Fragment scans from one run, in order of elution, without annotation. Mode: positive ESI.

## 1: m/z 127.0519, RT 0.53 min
{[84.960,9458]|[86.993,712]|[102.971,1400]|[110.021,712]|[110.057,909]|[113.063,1155]|[120.982,712]|[127.051,10000]}

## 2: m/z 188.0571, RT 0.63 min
{[84.961,5778]|[89.941,7776]|[97.992,5556]|[114.974,9557]|[128.949,7776]|[129.078,5999]|[131.976,6665]|[141.959,5331]|[146.958,7333]|[159.970,10000]|[163.939,7776]|[174.979,10000]|[181.950,10000]|[183.951,5999]}

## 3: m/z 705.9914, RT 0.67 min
{[142.980,1381]|[370.958,1111]|[408.452,1246]|[474.046,1381]|[536.736,1212]|[555.496,1044]|[563.929,1313]|[602.026,3132]|[619.973,1044]|[622.030,2256]|[642.956,1313]|[644.014,10000]|[645.028,1179]|[705.984,5894]}

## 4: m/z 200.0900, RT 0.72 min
{[117.932,1541]|[136.992,640]|[153.955,727]|[156.065,872]|[156.102,756]|[158.962,2761]|[159.976,814]|[171.094,1279]|[172.084,959]|[176.943,872]|[182.088,581]|[185.087,698]|[193.978,552]|[200.088,10000]}

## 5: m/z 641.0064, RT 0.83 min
{[159.002,2434]|[228.907,1250]|[241.041,2632]|[252.986,1578]|[280.880,2106]|[333.949,1578]|[337.836,1382]|[449.014,1382]|[455.989,1448]|[493.891,2040]|[543.455,1382]|[592.937,2698]|[601.995,1842]|[641.002,10000]}

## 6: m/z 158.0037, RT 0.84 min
{[77.006,845]|[89.939,612]|[106.993,10000]|[107.058,729]|[110.957,875]|[114.972,612]|[116.975,2915]|[117.937,933]|[125.003,4519]|[128.953,875]|[132.031,671]|[135.946,1749]|[148.021,991]|[158.003,3906]}

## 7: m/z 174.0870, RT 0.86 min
{[110.104,4544]|[113.942,5228]|[119.002,4772]|[147.002,7954]|[149.935,6815]|[153.960,7043]|[154.962,10000]|[156.969,3635]|[163.021,4544]|[165.009,6593]}

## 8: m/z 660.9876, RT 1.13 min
{[201.022,4375]|[267.939,3438]|[275.148,4220]|[343.128,3438]|[411.905,3595]|[476.815,4220]|[488.061,3281]|[519.355,4220]|[525.703,3595]|[529.871,3281]|[534.607,4689]|[588.926,4220]|[659.390,3281]|[660.980,10000]}

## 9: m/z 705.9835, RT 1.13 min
{[86.097,1009]|[186.962,750]|[226.978,1153]|[371.973,720]|[391.980,836]|[525.422,864]|[555.254,807]|[602.027,2478]|[614.518,778]|[622.999,750]|[644.013,10000]|[685.982,980]|[698.588,1038]|[705.988,7954]}

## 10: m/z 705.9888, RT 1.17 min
{[86.099,857]|[87.099,935]|[223.940,857]|[241.939,753]|[435.989,857]|[471.932,779]|[481.435,753]|[491.939,857]|[517.996,728]|[580.825,805]|[602.011,1403]|[644.010,10000]|[644.994,831]|[705.980,8184]}

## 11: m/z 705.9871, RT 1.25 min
{[211.961,958]|[245.055,778]|[247.932,778]|[310.998,839]|[379.364,718]|[453.999,928]|[534.841,659]|[582.009,1048]|[602.022,1707]|[644.010,10000]|[644.997,1288]|[645.032,808]|[683.943,748]|[705.980,6016]}

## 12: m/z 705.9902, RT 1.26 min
{[84.912,484]|[311.949,887]|[378.026,665]|[464.788,524]|[539.992,665]|[559.906,504]|[593.842,504]|[602.025,1896]|[603.023,847]|[622.028,1835]|[644.010,10000]|[645.007,1854]|[646.015,1149]|[705.983,3892]}

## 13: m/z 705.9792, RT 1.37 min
{[312.997,685]|[327.048,685]|[393.984,1096]|[446.666,740]|[458.721,767]|[499.927,795]|[529.071,822]|[602.020,1808]|[622.032,1096]|[644.011,10000]|[645.011,3752]|[646.020,1014]|[686.988,767]|[705.978,9180]}

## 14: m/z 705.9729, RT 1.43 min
{[88.109,640]|[185.951,716]|[380.851,870]|[388.874,870]|[394.957,818]|[397.961,742]|[435.989,742]|[464.548,767]|[582.020,1560]|[602.021,3760]|[610.855,921]|[623.034,844]|[644.014,10000]|[645.019,2020]}

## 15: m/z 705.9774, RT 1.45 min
{[86.101,916]|[312.923,704]|[360.191,634]|[404.036,728]|[442.926,704]|[499.785,704]|[525.771,751]|[562.007,751]|[602.015,1925]|[611.364,798]|[622.039,986]|[644.008,8662]|[645.015,1478]|[705.982,10000]}

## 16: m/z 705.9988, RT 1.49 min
{[204.975,690]|[395.961,844]|[453.223,818]|[455.980,818]|[469.275,870]|[474.819,844]|[601.971,921]|[602.021,3989]|[603.069,1329]|[644.011,10000]|[644.090,793]|[644.964,716]|[645.019,1202]|[660.032,742]}

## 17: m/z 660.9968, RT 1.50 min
{[318.796,6499]|[374.951,5249]|[453.835,6250]|[496.470,6001]|[518.005,3999]|[549.926,5752]|[556.165,5498]|[558.934,5000]|[569.129,6001]|[575.884,4500]|[601.653,10000]|[609.989,5249]}

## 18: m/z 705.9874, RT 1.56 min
{[311.954,707]|[357.324,562]|[455.970,670]|[520.000,670]|[522.999,580]|[565.782,616]|[602.020,2192]|[603.023,815]|[610.052,544]|[621.974,616]|[622.031,1033]|[644.013,10000]|[644.994,1522]|[705.979,6592]}

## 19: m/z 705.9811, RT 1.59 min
{[227.960,865]|[247.950,946]|[395.966,1027]|[475.991,757]|[517.997,919]|[549.202,892]|[582.004,1810]|[583.032,1027]|[602.026,2271]|[606.480,730]|[644.003,10000]|[645.019,1135]|[677.503,811]|[705.985,5649]}

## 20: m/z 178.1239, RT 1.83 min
{[84.960,528]|[91.055,833]|[119.050,3862]|[128.952,889]|[129.052,611]|[135.946,750]|[149.011,611]|[158.956,1250]|[160.000,555]|[178.123,10000]}

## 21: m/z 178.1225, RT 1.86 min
{[93.975,872]|[119.048,3196]|[120.051,498]|[122.057,374]|[149.010,955]|[155.971,706]|[161.086,664]|[164.099,623]|[167.017,498]|[178.124,10000]}

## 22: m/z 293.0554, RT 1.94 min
{[147.084,608]|[159.034,2129]|[171.030,1014]|[177.043,1418]|[195.051,3074]|[209.081,709]|[217.012,811]|[221.081,1284]|[222.065,1081]|[247.053,2634]|[248.053,912]|[250.970,777]|[265.056,10000]|[293.054,845]}

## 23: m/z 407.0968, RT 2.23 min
{[174.979,583]|[182.036,679]|[188.003,898]|[259.123,850]|[263.101,728]|[299.100,1141]|[321.204,631]|[325.888,607]|[326.171,704]|[327.139,679]|[339.225,679]|[375.419,850]|[405.211,1407]|[407.095,10000]}

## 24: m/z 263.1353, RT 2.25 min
{[261.131,10000]|[263.136,3775]}

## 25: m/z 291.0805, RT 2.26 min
{[85.105,1008]|[151.026,1050]|[177.050,1218]|[221.075,735]|[222.019,1135]|[225.150,988]|[231.087,1827]|[239.049,714]|[246.927,778]|[247.097,651]|[253.039,756]|[289.090,9390]|[289.170,714]|[291.081,10000]}

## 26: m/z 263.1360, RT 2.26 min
{[89.062,242]|[261.131,10000]|[263.137,2269]}

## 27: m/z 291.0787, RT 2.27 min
{[152.954,319]|[177.045,773]|[181.011,255]|[186.026,300]|[204.006,300]|[207.049,246]|[214.951,246]|[215.102,446]|[216.101,255]|[231.087,491]|[239.026,237]|[287.739,255]|[289.090,10000]|[291.079,4758]}

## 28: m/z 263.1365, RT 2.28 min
{[261.132,10000]|[263.135,3696]}

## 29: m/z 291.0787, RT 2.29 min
{[118.086,746]|[123.044,576]|[133.062,435]|[177.024,793]|[177.046,1758]|[201.098,513]|[203.069,669]|[221.071,824]|[231.082,2178]|[232.089,622]|[247.078,451]|[251.080,638]|[284.108,451]|[289.090,10000]}

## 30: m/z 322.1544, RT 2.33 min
{[130.063,608]|[133.101,519]|[164.895,555]|[166.049,465]|[214.075,572]|[251.129,447]|[259.050,555]|[275.150,465]|[277.094,1055]|[279.121,555]|[282.153,501]|[303.143,10000]|[304.145,2380]|[322.156,2201]}

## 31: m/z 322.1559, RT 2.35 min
{[98.095,596]|[121.074,861]|[155.070,695]|[169.906,861]|[193.071,1888]|[211.929,662]|[231.053,662]|[272.135,629]|[277.101,1192]|[303.081,728]|[303.143,10000]|[304.144,3375]|[320.200,1059]|[322.157,3146]}

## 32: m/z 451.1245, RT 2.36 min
{[86.096,701]|[101.061,637]|[141.077,1104]|[207.011,573]|[212.042,552]|[222.937,552]|[244.127,658]|[318.001,552]|[343.205,807]|[368.932,616]|[371.169,1252]|[410.978,679]|[433.024,594]|[451.123,10000]}

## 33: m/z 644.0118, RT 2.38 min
{[145.050,709]|[202.972,684]|[207.961,886]|[290.944,734]|[326.043,658]|[455.984,836]|[520.128,962]|[541.998,734]|[598.371,684]|[602.029,759]|[622.023,1240]|[628.304,911]|[641.007,2202]|[644.011,10000]}

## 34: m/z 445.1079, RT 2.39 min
{[147.116,920]|[161.100,950]|[163.035,2018]|[189.044,3176]|[221.111,1039]|[251.080,1483]|[257.116,920]|[349.182,4688]|[359.084,1365]|[365.157,3442]|[367.165,920]|[379.192,979]|[443.155,3206]|[445.105,10000]}

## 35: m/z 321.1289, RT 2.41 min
{[261.136,238]|[262.133,204]|[282.733,228]|[303.147,252]|[303.186,209]|[319.138,10000]|[321.132,4314]}

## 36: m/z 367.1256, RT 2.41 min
{[159.041,435]|[207.053,1970]|[215.056,584]|[233.065,802]|[233.086,481]|[234.068,435]|[251.083,779]|[277.094,1787]|[278.106,515]|[279.091,447]|[319.129,435]|[321.123,10000]|[322.125,1088]|[365.189,607]}

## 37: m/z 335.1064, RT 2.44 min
{[233.070,429]|[275.111,1006]|[333.116,10000]|[335.108,2529]}

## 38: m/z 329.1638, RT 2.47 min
{[103.040,10000]|[103.075,905]|[104.074,513]|[147.067,2286]|[163.100,1149]|[168.041,513]|[191.092,3301]|[209.100,538]|[235.117,1418]|[265.127,9658]|[266.135,2800]|[303.117,538]|[311.135,7188]|[312.144,795]}

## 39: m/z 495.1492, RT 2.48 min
{[147.107,285]|[153.091,228]|[158.110,326]|[203.085,245]|[242.071,228]|[249.974,261]|[293.104,310]|[316.160,310]|[375.196,1101]|[386.289,310]|[407.110,334]|[492.242,228]|[493.139,930]|[495.146,10000]}

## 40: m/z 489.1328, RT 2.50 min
{[207.055,1647]|[222.919,1168]|[233.070,3354]|[251.079,2605]|[277.095,3562]|[393.212,10000]|[394.215,2156]|[407.193,1317]|[408.060,1048]|[409.177,4341]|[410.178,2306]|[411.188,1288]|[487.174,2695]|[489.130,9224]}

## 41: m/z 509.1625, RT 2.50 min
{[122.061,812]|[191.011,863]|[207.117,736]|[248.062,762]|[253.107,787]|[303.065,736]|[334.098,812]|[377.113,762]|[423.198,812]|[429.180,2081]|[489.177,964]|[506.957,736]|[507.214,762]|[509.166,10000]}

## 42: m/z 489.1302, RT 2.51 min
{[189.043,1047]|[194.085,1047]|[207.053,1272]|[233.070,2520]|[277.098,2769]|[333.184,1047]|[349.186,923]|[393.204,4614]|[394.205,848]|[407.192,2095]|[408.186,923]|[409.179,3066]|[487.181,1022]|[489.132,10000]}

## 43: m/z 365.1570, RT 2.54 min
{[182.081,128]|[319.146,110]|[363.106,169]|[363.164,5425]|[365.156,10000]}

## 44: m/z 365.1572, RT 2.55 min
{[305.159,1160]|[363.163,10000]|[365.158,2153]}

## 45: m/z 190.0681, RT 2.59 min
{[79.025,238]|[119.001,369]|[120.976,208]|[126.042,898]|[135.049,202]|[139.052,1962]|[145.018,172]|[148.055,208]|[152.058,541]|[161.065,2627]|[167.983,166]|[168.052,612]|[179.015,161]|[190.069,10000]}

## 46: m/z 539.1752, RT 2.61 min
{[134.095,219]|[142.941,215]|[151.037,155]|[153.030,133]|[349.187,168]|[393.187,168]|[419.221,1053]|[420.231,396]|[437.229,434]|[439.239,245]|[440.244,138]|[459.215,215]|[537.211,151]|[539.174,10000]}

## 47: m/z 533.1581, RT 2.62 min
{[151.037,248]|[189.045,248]|[207.054,310]|[233.075,269]|[251.081,255]|[277.099,248]|[419.233,296]|[437.158,386]|[437.236,10000]|[438.245,2228]|[451.216,1014]|[453.199,476]|[531.202,262]|[533.157,3208]}

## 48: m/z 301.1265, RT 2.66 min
{[90.064,369]|[111.069,554]|[138.053,480]|[179.074,498]|[201.916,756]|[206.066,369]|[213.076,332]|[217.036,517]|[223.033,369]|[233.081,443]|[236.056,609]|[278.123,480]|[283.180,591]|[301.128,10000]}

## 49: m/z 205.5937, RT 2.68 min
{[117.037,491]|[126.048,1227]|[131.031,512]|[139.052,3392]|[143.001,565]|[145.019,2945]|[148.058,1718]|[152.062,491]|[161.066,7309]|[163.028,3255]|[174.075,672]|[183.078,10000]|[189.043,1653]|[203.999,470]}

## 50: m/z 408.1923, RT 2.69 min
{[349.183,3709]|[350.187,612]|[408.193,10000]}

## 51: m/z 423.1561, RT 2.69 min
{[189.044,272]|[207.054,650]|[231.057,184]|[233.070,246]|[240.985,281]|[247.083,338]|[248.070,176]|[251.081,224]|[291.112,202]|[321.123,510]|[363.162,501]|[421.003,865]|[421.167,2491]|[423.157,10000]}

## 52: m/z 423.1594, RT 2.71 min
{[305.157,241]|[321.122,203]|[363.162,1431]|[364.166,286]|[421.168,10000]|[423.161,2487]}

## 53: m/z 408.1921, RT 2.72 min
{[349.183,4728]|[350.184,875]|[408.193,10000]}

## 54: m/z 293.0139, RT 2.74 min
{[127.145,723]|[136.078,646]|[157.072,594]|[186.883,491]|[188.128,620]|[205.016,491]|[215.078,905]|[223.053,465]|[233.069,646]|[237.149,1215]|[258.000,465]|[262.184,646]|[265.140,491]|[293.013,10000]}

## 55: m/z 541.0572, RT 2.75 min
{[92.051,244]|[116.029,278]|[156.011,4788]|[157.016,253]|[158.007,352]|[271.032,10000]|[272.035,1023]|[273.028,1028]}

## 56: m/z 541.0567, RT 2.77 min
{[133.087,367]|[156.011,4602]|[158.007,310]|[163.062,253]|[177.973,329]|[227.110,297]|[234.833,367]|[269.135,222]|[271.031,10000]|[271.120,278]|[272.038,988]|[273.032,1379]|[274.030,266]|[482.656,348]}

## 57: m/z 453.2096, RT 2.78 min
{[116.072,70]|[177.017,106]|[199.077,68]|[207.054,113]|[266.091,82]|[307.141,87]|[349.183,136]|[359.021,75]|[384.235,70]|[393.215,85]|[407.203,70]|[451.125,94]|[451.217,2805]|[453.210,10000]}

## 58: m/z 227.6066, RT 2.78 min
{[139.052,2420]|[145.017,2430]|[148.058,782]|[161.066,6004]|[163.029,2560]|[181.038,1033]|[181.077,1303]|[183.078,4172]|[189.044,3352]|[199.085,1145]|[205.092,10000]|[206.095,866]|[207.055,3668]|[225.066,708]}

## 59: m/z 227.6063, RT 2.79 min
{[100.989,618]|[139.053,896]|[145.016,1529]|[148.057,490]|[161.065,5138]|[163.028,1755]|[181.037,512]|[183.079,5454]|[184.086,497]|[189.043,2169]|[196.083,595]|[205.091,10000]|[207.055,2832]|[208.061,482]}

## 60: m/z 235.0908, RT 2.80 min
{[138.033,2495]|[147.041,1736]|[156.979,977]|[158.977,922]|[160.043,1808]|[161.062,995]|[179.001,1212]|[182.056,2966]|[183.082,1664]|[204.074,1555]|[205.016,1863]|[205.097,1049]|[207.055,1266]|[235.093,10000]}

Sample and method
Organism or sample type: Homo sapiens
Mass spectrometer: maXis impact HD
Extract: 90% ethanol-water
Method: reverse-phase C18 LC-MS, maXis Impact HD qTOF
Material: stool (fecal swab)
Study: American Gut Phase 1 - Metabolomics
